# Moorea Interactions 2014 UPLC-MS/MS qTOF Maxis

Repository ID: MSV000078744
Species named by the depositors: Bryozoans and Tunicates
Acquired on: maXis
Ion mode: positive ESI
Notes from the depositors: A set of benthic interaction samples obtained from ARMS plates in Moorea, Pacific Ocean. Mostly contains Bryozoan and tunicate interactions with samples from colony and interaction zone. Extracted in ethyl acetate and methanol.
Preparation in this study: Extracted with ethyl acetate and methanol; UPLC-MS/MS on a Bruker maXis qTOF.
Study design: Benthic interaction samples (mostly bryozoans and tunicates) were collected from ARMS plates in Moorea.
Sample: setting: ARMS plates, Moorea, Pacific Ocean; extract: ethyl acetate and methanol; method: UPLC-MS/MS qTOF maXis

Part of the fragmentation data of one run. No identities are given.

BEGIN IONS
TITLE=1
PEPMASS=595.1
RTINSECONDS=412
251.0 17
293.0 16
301.0 28
377.2 20
380.1 21
503.5 15
506.0 15
510.0 18
591.6 16
595.1 100
END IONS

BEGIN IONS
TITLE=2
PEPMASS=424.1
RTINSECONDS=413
184.0 25
197.9 19
240.8 21
240.8 25
261.0 25
270.9 20
315.0 30
368.1 21
393.0 20
424.1 100
END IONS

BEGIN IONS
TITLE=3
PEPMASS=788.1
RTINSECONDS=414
98.0 14
124.9 13
146.9 14
184.0 100
390.1 14
455.0 14
722.3 13
729.1 17
731.1 15
788.1 18
END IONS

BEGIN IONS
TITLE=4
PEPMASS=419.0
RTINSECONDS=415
103.7 25
143.0 25
184.7 30
217.4 27
252.5 25
299.2 24
302.7 32
337.0 23
343.0 24
419.0 100
END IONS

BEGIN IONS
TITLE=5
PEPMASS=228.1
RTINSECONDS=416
99.5 64
102.0 49
120.9 63
124.9 51
138.0 53
159.0 53
164.9 47
165.0 55
166.9 48
173.8 100
END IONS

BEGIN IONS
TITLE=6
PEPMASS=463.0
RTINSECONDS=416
118.4 14
127.0 13
209.0 13
265.0 18
294.2 93
312.2 25
406.6 13
428.5 14
448.1 14
463.0 100
END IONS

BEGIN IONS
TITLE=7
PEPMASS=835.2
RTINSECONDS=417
63.7 14
143.0 13
167.1 13
184.0 100
205.0 14
392.1 14
406.9 16
418.0 16
751.8 16
835.2 21
END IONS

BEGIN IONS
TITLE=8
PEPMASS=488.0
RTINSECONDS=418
146.9 40
176.9 45
177.0 40
234.8 44
292.7 46
377.0 44
427.0 53
445.0 100
485.0 43
488.1 84
END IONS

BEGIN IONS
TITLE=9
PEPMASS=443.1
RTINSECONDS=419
128.4 20
132.4 27
134.4 28
166.5 23
195.0 21
275.6 22
284.1 34
285.9 24
394.2 21
443.1 100
END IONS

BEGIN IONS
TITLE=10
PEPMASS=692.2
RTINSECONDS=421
137.0 25
144.3 24
184.0 100
293.0 29
313.1 32
391.1 24
452.0 26
458.7 26
524.5 25
692.2 28
END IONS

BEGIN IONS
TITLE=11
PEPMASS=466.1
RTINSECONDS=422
98.9 15
137.0 19
155.0 16
170.9 16
242.8 15
294.2 100
295.2 38
312.2 52
392.1 21
463.0 26
END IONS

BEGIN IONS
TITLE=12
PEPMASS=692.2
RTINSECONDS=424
55.4 12
127.8 11
174.0 13
184.0 100
281.3 11
313.1 19
314.1 10
375.0 10
419.1 10
692.0 14
END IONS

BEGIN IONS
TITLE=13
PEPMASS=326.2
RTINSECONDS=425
117.4 20
127.4 17
136.8 20
145.0 24
180.5 18
186.1 52
212.1 18
240.0 17
304.2 22
326.2 100
END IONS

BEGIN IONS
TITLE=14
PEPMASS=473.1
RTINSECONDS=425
101.8 12
131.0 13
220.0 12
260.0 12
274.1 12
303.0 13
362.0 15
362.0 12
436.0 12
473.1 100
END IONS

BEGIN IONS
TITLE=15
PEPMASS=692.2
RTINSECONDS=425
110.8 10
133.6 11
184.0 100
188.9 9
235.0 11
312.1 9
313.1 10
409.1 10
414.0 9
692.2 15
END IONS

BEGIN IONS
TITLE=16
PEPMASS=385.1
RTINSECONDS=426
89.3 24
124.9 22
138.4 17
147.0 18
163.0 22
206.0 18
229.9 21
317.1 19
385.0 17
385.1 100
END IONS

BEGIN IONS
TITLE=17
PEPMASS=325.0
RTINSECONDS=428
75.5 63
104.0 58
121.0 68
121.0 69
149.0 61
173.0 62
186.1 80
205.0 79
244.0 100
253.0 66
END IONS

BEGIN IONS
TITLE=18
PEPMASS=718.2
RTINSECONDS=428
55.5 15
181.0 16
184.0 100
201.4 17
205.5 18
293.1 22
339.1 77
378.1 31
388.0 20
684.0 15
END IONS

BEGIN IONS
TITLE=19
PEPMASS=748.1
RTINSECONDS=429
81.6 13
113.1 20
117.0 16
184.0 67
185.0 25
450.6 13
563.2 100
564.2 28
565.2 13
746.2 15
END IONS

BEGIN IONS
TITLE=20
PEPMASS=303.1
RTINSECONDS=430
86.6 48
88.5 45
105.0 100
108.0 53
145.0 56
149.1 78
174.5 48
213.8 49
247.0 46
247.9 54
END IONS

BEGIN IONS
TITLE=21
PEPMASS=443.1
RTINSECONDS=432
123.0 14
145.0 15
147.0 13
147.0 14
157.0 15
199.5 14
294.0 15
328.7 14
396.9 13
443.1 100
END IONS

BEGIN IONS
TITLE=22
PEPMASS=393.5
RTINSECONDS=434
136.2 54
144.6 54
154.9 57
184.0 96
281.0 67
285.0 55
293.1 54
321.0 53
325.0 57
337.0 100
END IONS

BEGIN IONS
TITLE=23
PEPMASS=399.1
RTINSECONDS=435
105.0 23
136.9 24
145.0 27
183.5 29
223.0 25
258.0 23
273.8 24
307.9 26
341.0 73
399.1 100
END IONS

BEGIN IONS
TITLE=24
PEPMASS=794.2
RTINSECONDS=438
81.3 9
99.4 8
145.0 8
160.3 8
181.4 8
184.0 100
537.0 8
609.2 10
732.1 9
794.2 10
END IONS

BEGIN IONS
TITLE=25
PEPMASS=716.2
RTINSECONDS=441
169.0 12
184.0 100
248.2 14
339.1 32
340.1 30
341.1 13
378.1 20
577.2 17
655.1 13
656.1 13
END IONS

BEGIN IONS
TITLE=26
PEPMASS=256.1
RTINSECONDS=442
67.0 30
93.0 31
102.0 50
116.0 59
130.3 30
147.1 32
154.9 30
158.8 30
234.8 31
256.1 100
END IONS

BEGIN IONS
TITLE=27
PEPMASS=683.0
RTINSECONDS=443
184.0 50
288.8 43
353.1 97
487.1 74
595.1 38
626.0 36
679.0 63
680.0 73
681.0 99
683.0 100
END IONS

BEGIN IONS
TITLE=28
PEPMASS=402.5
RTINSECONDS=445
93.0 33
130.0 31
199.5 35
260.5 43
305.1 29
341.0 100
342.0 53
343.0 38
400.1 60
400.2 48
END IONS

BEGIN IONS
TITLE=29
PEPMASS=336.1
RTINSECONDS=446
50.2 5
109.0 8
118.9 5
195.0 23
204.0 6
224.0 100
225.0 24
235.5 6
294.8 8
336.1 29
END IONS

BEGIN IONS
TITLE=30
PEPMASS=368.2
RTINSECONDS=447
91.1 20
118.1 23
207.0 27
256.2 29
313.0 18
325.0 18
330.7 20
331.9 20
347.9 19
368.2 100
END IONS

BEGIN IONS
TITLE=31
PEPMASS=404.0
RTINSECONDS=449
104.0 28
147.0 29
177.1 26
185.0 26
205.9 31
213.0 25
337.0 28
341.0 100
343.0 42
355.2 30
END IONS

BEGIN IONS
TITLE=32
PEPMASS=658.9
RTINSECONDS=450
302.0 26
323.0 58
346.2 22
353.1 29
377.0 52
378.0 33
388.0 32
621.1 23
657.0 33
658.9 100
END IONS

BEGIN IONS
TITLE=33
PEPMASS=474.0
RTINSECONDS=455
166.0 36
185.0 49
202.0 72
220.0 47
238.0 44
242.0 41
302.0 55
362.0 100
414.0 64
415.0 43
END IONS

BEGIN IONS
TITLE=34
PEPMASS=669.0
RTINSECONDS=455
125.3 45
184.0 79
368.1 44
371.9 59
387.5 44
576.9 48
590.9 100
591.9 53
651.0 61
669.0 72
END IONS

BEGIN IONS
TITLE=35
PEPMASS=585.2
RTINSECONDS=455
51.6 23
133.0 26
174.0 21
304.0 21
304.1 100
305.1 27
333.1 27
365.0 21
583.1 22
585.1 20
END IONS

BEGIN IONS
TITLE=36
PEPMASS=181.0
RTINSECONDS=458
88.9 43
96.6 45
97.9 46
98.9 44
105.0 52
120.0 100
124.0 41
125.0 55
134.9 43
164.9 34
END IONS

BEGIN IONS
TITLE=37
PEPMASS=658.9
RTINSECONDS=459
70.3 43
184.0 37
267.0 53
323.0 35
376.1 31
481.0 29
656.1 53
658.9 100
659.0 33
659.0 40
END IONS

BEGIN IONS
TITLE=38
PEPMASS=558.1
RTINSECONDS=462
60.3 11
256.1 100
257.1 25
278.1 21
304.1 71
304.1 16
305.1 15
417.1 12
464.1 21
558.1 92
END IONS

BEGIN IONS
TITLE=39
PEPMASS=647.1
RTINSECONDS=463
183.0 16
237.9 16
312.0 17
319.0 23
335.0 100
336.0 31
336.1 20
356.1 18
363.0 17
437.1 25
END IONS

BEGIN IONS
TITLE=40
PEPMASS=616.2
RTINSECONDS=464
147.0 10
181.0 12
257.0 10
304.1 13
333.1 17
335.0 100
336.0 28
504.5 10
612.6 15
613.1 16
END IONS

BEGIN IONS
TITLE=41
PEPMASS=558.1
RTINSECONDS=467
83.8 10
211.1 10
251.5 9
256.1 95
257.1 9
335.1 10
350.1 11
466.9 14
553.3 11
558.1 100
END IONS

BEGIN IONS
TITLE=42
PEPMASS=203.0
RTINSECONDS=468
108.0 39
116.0 43
129.5 48
133.9 40
145.0 40
164.4 43
169.5 100
170.0 43
178.5 94
187.0 50
END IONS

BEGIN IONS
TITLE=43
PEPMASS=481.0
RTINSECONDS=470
91.7 52
123.7 70
159.0 55
200.1 92
201.1 85
283.1 56
318.0 52
318.0 52
338.1 54
479.0 100
END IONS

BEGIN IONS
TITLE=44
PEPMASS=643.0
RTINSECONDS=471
343.0 45
387.0 54
457.1 46
458.1 56
459.1 43
487.1 44
513.1 44
514.1 100
515.1 76
543.0 47
END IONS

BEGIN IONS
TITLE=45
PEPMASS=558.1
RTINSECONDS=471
252.0 16
256.1 100
256.2 19
257.1 21
258.1 17
277.0 18
342.5 16
343.0 16
464.1 16
558.1 75
END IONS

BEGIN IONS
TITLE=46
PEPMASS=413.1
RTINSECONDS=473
96.9 8
121.0 7
133.0 11
136.9 8
149.9 8
184.0 10
209.5 7
225.0 7
354.0 11
413.1 100
END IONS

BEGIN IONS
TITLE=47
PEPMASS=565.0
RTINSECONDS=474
157.1 16
175.0 17
222.0 18
250.5 19
268.0 17
290.0 16
325.0 16
388.8 18
407.1 25
565.0 100
END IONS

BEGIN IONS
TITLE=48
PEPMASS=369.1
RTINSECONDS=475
112.1 24
119.0 24
140.3 25
282.0 24
287.0 27
297.0 23
303.0 26
369.1 100
369.2 24
369.2 24
END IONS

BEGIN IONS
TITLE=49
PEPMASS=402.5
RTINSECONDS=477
68.3 19
153.0 31
154.0 22
184.0 21
212.8 24
269.6 19
317.9 19
330.5 22
341.0 100
402.5 22
END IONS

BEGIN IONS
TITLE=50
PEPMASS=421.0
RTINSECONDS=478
92.7 32
149.1 32
153.0 100
155.0 46
171.0 41
217.0 35
349.8 31
367.0 42
419.1 86
421.0 92
END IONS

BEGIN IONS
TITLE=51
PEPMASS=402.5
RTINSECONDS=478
61.3 30
166.5 32
184.0 58
191.0 32
209.6 32
304.1 34
341.0 100
342.0 42
348.0 32
389.1 30
END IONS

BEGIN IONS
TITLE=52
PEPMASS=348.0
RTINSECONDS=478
101.0 22
109.0 20
200.9 19
203.1 20
217.7 21
219.1 100
269.8 24
304.1 19
317.0 39
335.0 79
END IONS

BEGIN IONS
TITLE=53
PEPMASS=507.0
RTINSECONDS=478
133.0 42
141.0 42
151.0 56
179.0 68
197.0 93
282.0 43
335.0 55
505.0 39
505.0 62
507.0 100
END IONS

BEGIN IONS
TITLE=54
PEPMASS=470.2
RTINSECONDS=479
127.0 57
166.0 50
266.9 44
274.0 47
275.0 51
281.5 45
283.1 100
335.0 72
415.2 50
470.2 63
END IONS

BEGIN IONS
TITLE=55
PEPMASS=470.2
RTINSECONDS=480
86.4 35
181.0 32
190.0 33
252.0 40
266.5 31
283.1 100
341.0 30
421.1 35
467.5 34
470.2 85
END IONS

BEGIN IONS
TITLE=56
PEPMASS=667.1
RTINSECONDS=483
152.1 21
175.1 18
184.0 100
192.1 18
204.0 30
283.1 19
336.0 20
406.0 21
477.6 19
664.1 25
END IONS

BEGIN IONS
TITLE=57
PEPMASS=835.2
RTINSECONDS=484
165.7 5
184.0 100
185.0 18
187.0 4
204.0 5
205.0 5
236.0 4
516.0 7
832.0 4
835.2 10
END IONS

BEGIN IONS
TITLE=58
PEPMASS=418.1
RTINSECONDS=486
98.1 20
147.0 100
176.0 18
184.0 37
342.0 19
343.0 18
344.0 34
364.0 18
369.0 18
418.1 40
END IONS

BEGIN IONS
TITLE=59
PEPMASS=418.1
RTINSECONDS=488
76.2 24
104.1 26
120.5 20
147.0 100
148.0 29
153.0 20
184.0 20
304.0 20
331.0 36
418.1 42
END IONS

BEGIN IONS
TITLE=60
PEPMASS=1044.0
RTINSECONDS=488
220.0 43
221.1 98
222.1 30
236.0 28
250.0 100
251.0 58
362.1 36
408.1 80
409.1 52
658.9 57
END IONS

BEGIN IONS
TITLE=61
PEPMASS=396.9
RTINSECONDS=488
121.0 59
136.0 100
184.0 97
191.0 55
210.0 89
211.1 70
285.1 58
331.0 97
397.0 100
397.1 91
END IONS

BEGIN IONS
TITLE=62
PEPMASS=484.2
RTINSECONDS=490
147.9 15
190.0 13
228.1 100
229.1 17
256.1 18
283.1 68
284.1 18
313.0 17
450.0 13
484.2 34
END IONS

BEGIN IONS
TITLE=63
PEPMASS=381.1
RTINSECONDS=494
67.3 42
86.0 39
157.0 44
185.0 43
187.0 40
214.0 45
223.9 40
239.0 53
313.0 100
379.0 41
END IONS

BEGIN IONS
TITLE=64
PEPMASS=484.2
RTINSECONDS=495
200.1 62
201.1 11
228.1 99
229.1 15
283.1 100
284.1 16
285.1 10
311.1 74
312.1 24
484.2 77
END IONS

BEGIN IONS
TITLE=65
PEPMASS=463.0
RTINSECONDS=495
123.0 28
133.0 25
149.0 32
239.0 29
250.0 38
265.9 26
280.9 25
351.0 56
447.0 29
463.0 100
END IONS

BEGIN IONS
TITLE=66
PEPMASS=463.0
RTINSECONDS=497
211.0 36
220.9 31
250.0 53
351.0 81
421.1 41
431.1 30
460.1 41
461.0 29
463.0 100
463.1 68
END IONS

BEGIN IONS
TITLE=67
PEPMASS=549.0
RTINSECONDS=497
224.9 18
377.0 28
378.0 15
434.0 16
437.0 24
489.0 26
504.0 13
546.1 12
548.9 15
549.0 100
END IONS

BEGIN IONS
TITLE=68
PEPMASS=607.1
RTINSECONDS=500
207.0 43
260.1 45
317.0 51
328.0 44
353.0 44
518.0 49
603.1 100
604.1 71
605.1 58
607.1 90
END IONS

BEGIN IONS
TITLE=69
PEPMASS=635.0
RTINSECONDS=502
251.0 34
477.0 31
564.9 38
575.0 47
576.0 35
580.0 29
619.0 30
632.1 53
633.1 42
635.0 100
END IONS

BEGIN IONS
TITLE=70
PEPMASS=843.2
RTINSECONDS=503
126.0 32
184.0 68
300.7 37
394.6 32
423.0 38
643.1 33
784.1 56
840.2 37
841.2 34
843.2 100
END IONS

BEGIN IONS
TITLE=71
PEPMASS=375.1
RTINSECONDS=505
130.0 50
157.0 49
159.0 100
177.0 54
183.5 51
190.0 56
191.0 55
242.5 55
285.0 50
327.1 87
END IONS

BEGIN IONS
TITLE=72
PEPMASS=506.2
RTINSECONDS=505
186.9 26
200.1 84
228.1 100
229.1 28
277.0 30
291.1 36
327.1 27
503.1 42
503.1 45
506.2 47
END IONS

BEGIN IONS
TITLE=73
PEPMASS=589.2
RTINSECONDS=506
51.7 16
133.0 20
284.1 37
306.1 100
307.1 23
365.0 17
586.1 37
586.9 21
587.1 44
587.2 17
END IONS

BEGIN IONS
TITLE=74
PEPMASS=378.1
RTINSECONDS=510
130.9 87
186.0 65
202.9 69
245.0 100
245.5 68
292.5 65
341.0 67
359.0 84
375.1 68
376.1 65
END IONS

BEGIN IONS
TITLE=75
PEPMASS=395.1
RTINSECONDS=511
52.9 56
117.0 63
136.9 68
143.0 60
184.0 53
199.0 100
224.0 63
225.0 59
251.1 55
368.9 67
END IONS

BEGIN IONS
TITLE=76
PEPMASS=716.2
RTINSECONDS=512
184.0 100
185.0 7
293.1 5
339.1 29
340.1 6
358.1 5
378.1 9
379.1 5
385.0 5
713.1 8
END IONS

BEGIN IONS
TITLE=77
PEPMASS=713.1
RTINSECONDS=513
163.1 10
184.0 100
185.0 13
241.1 7
337.1 7
339.1 19
340.1 12
509.2 8
530.2 6
603.1 7
END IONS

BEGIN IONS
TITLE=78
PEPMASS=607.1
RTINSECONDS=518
134.9 16
144.0 16
207.9 17
279.0 15
296.1 17
325.0 16
591.6 16
605.1 33
607.1 100
607.2 16
END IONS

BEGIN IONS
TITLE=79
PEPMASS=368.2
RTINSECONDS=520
99.0 11
109.0 14
122.8 10
148.0 10
156.2 11
169.0 11
239.0 9
264.1 9
368.0 11
368.2 100
END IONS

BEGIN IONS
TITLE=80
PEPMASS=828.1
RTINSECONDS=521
184.0 99
204.0 52
244.9 100
670.2 45
769.1 37
770.1 42
770.1 51
771.2 37
826.1 40
828.1 75
END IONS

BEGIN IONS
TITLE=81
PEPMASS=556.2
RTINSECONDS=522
226.1 15
279.0 17
283.1 63
284.1 12
300.1 41
301.1 30
318.1 15
446.0 13
554.1 20
556.2 100
END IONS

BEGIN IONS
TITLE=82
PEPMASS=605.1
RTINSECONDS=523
189.1 23
199.0 21
314.7 25
423.0 26
511.0 25
515.1 29
602.1 21
602.1 22
603.0 58
605.1 100
END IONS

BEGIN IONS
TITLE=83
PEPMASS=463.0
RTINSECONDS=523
145.0 31
175.0 36
233.3 34
240.0 28
351.0 35
351.0 33
352.0 31
385.1 28
423.0 29
463.1 100
END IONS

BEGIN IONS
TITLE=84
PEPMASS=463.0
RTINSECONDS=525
157.9 13
184.0 14
290.0 12
294.9 16
351.0 46
353.0 18
428.0 16
441.5 13
463.0 100
463.2 13
END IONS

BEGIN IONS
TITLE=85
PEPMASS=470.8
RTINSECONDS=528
104.3 18
116.0 47
153.0 25
164.8 18
172.0 100
173.0 30
212.1 39
218.5 21
220.8 21
230.1 22
END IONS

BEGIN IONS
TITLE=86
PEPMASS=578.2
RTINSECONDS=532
84.9 21
134.0 16
300.1 100
344.9 15
465.0 29
467.0 17
576.1 34
576.6 51
578.1 17
578.2 99
END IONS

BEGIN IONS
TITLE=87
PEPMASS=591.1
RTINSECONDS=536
285.2 13
287.0 10
312.1 10
331.0 10
332.1 10
413.1 12
479.0 30
553.5 10
588.1 10
591.1 100
END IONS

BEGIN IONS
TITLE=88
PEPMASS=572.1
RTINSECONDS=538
109.0 14
163.0 16
180.9 17
202.0 12
230.0 12
248.0 28
266.0 51
283.1 32
512.1 23
572.1 100
END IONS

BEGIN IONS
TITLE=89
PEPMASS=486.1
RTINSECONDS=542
123.0 12
129.9 13
262.0 20
263.0 10
279.0 16
365.2 11
374.0 77
375.0 31
416.1 11
486.1 100
END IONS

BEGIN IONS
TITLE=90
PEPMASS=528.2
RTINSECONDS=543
255.1 14
257.1 14
270.1 14
283.1 100
284.1 29
301.0 10
311.1 12
413.0 13
528.1 9
528.2 12
END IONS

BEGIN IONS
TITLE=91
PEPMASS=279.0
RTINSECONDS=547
47.4 36
81.8 37
122.0 48
135.0 35
148.9 100
159.0 33
160.9 53
163.9 48
196.9 49
213.0 39
END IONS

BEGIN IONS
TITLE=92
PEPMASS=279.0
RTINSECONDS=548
121.0 44
136.6 48
148.9 100
150.0 44
150.9 57
160.9 55
222.9 43
223.0 43
224.0 46
241.9 45
END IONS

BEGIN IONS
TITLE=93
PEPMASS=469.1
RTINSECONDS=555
116.0 5
116.0 4
150.0 4
172.0 7
193.1 4
210.0 5
216.3 4
292.1 4
405.2 4
469.1 100
END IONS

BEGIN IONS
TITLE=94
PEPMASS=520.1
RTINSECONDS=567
190.0 23
191.0 32
209.0 18
232.0 22
250.0 100
278.0 33
296.0 27
362.1 19
517.1 20
520.1 37
END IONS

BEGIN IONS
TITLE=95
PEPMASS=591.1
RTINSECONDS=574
104.1 24
263.0 23
335.0 29
418.0 29
420.0 28
479.0 40
531.1 84
588.1 52
589.2 35
591.1 100
END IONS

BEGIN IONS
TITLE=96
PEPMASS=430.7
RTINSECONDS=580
47.6 25
100.2 37
158.9 100
295.0 26
311.1 29
373.1 25
424.9 29
429.0 32
431.0 27
431.1 63
END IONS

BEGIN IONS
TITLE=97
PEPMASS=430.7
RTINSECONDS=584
158.9 100
226.8 99
265.0 24
386.7 20
389.1 20
427.9 20
428.1 19
431.0 29
431.0 22
431.1 25
END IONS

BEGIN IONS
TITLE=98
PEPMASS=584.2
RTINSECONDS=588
256.1 27
284.1 11
300.1 14
311.1 14
566.2 11
581.1 13
582.1 11
582.2 12
584.1 11
584.2 100
END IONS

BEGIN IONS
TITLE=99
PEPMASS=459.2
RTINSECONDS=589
102.2 16
109.0 19
125.0 19
221.0 18
373.1 32
443.1 17
457.1 32
457.1 27
459.0 17
459.2 100
END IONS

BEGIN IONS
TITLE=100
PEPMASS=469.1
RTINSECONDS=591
149.0 36
151.1 37
172.0 69
179.0 34
315.1 34
329.0 100
330.0 52
466.3 41
469.1 69
469.1 36
END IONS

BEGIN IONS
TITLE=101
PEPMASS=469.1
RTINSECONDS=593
47.3 14
128.1 19
163.1 16
170.9 16
347.0 12
411.1 17
440.0 14
467.0 12
467.1 23
469.1 100
END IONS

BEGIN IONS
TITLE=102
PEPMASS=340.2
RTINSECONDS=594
88.0 17
111.1 16
163.1 16
172.1 17
214.1 16
263.4 17
297.0 20
337.3 16
340.2 100
340.2 17
END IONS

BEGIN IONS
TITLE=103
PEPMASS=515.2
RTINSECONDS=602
117.0 28
124.8 26
197.0 20
226.8 25
268.9 19
311.1 22
455.1 24
513.1 34
515.1 24
515.1 100
END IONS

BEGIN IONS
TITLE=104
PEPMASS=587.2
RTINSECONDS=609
226.8 15
302.1 18
312.1 12
499.2 14
525.2 12
584.2 23
585.1 12
585.2 49
587.1 16
587.2 100
END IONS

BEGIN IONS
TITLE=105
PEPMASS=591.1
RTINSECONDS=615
284.1 24
312.1 8
338.1 13
485.1 9
499.1 10
589.1 12
589.2 12
591.1 100
591.1 13
591.1 12
END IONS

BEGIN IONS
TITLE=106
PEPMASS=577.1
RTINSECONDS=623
158.9 10
205.0 8
224.9 13
227.9 9
237.0 8
314.9 8
567.0 8
575.1 21
575.2 12
577.1 100
END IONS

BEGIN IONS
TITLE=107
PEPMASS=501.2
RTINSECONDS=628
158.9 87
178.0 13
182.3 14
226.8 67
415.1 13
464.2 13
470.5 12
499.1 27
501.1 38
501.1 100
END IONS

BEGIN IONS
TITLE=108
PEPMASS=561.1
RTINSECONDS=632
218.8 17
337.0 19
449.0 81
450.0 28
517.0 16
558.2 24
559.1 30
561.0 14
561.1 100
561.2 19
END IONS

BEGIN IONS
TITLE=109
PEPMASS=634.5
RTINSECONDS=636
158.9 19
226.8 100
228.8 15
294.8 25
360.9 11
529.2 15
576.1 11
631.1 14
631.2 15
632.2 15
END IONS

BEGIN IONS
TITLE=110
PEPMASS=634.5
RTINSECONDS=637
57.2 14
64.4 14
158.9 31
226.8 100
236.0 13
291.0 13
357.1 15
479.0 13
571.2 14
631.1 15
END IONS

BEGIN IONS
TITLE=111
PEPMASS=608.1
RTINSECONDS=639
347.1 25
472.1 20
507.1 19
529.1 20
605.0 18
605.1 25
605.2 20
606.1 26
608.1 100
608.2 20
END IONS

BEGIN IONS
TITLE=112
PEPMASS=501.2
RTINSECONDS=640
90.9 30
107.0 23
158.9 62
226.8 45
264.0 27
466.0 25
499.2 29
501.1 44
501.1 49
501.2 100
END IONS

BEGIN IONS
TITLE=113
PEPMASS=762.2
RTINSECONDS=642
109.9 20
153.1 21
184.0 100
490.1 21
577.2 27
758.2 40
758.2 24
760.1 19
760.2 24
762.2 70
END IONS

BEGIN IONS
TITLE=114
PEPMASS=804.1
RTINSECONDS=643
184.0 62
495.1 22
501.1 19
545.0 25
743.1 19
745.1 26
800.2 20
801.2 34
802.1 43
804.1 100
END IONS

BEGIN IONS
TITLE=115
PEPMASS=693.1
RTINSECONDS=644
119.0 10
157.0 14
214.9 10
226.8 11
237.0 10
249.0 10
538.3 10
554.2 10
691.1 11
693.1 100
END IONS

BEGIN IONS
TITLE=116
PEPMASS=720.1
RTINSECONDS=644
151.0 20
226.8 29
235.0 16
359.1 53
364.1 33
511.2 16
609.1 19
685.2 19
716.2 23
720.1 100
END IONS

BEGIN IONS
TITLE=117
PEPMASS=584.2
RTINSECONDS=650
123.0 14
157.0 19
176.0 12
226.8 17
283.1 21
539.1 15
582.0 13
582.2 14
584.0 13
584.2 100
END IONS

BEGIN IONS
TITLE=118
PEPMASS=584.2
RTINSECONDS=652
217.0 8
228.9 9
242.8 13
283.1 13
284.1 11
312.1 8
581.0 10
582.3 9
584.2 100
584.2 12
END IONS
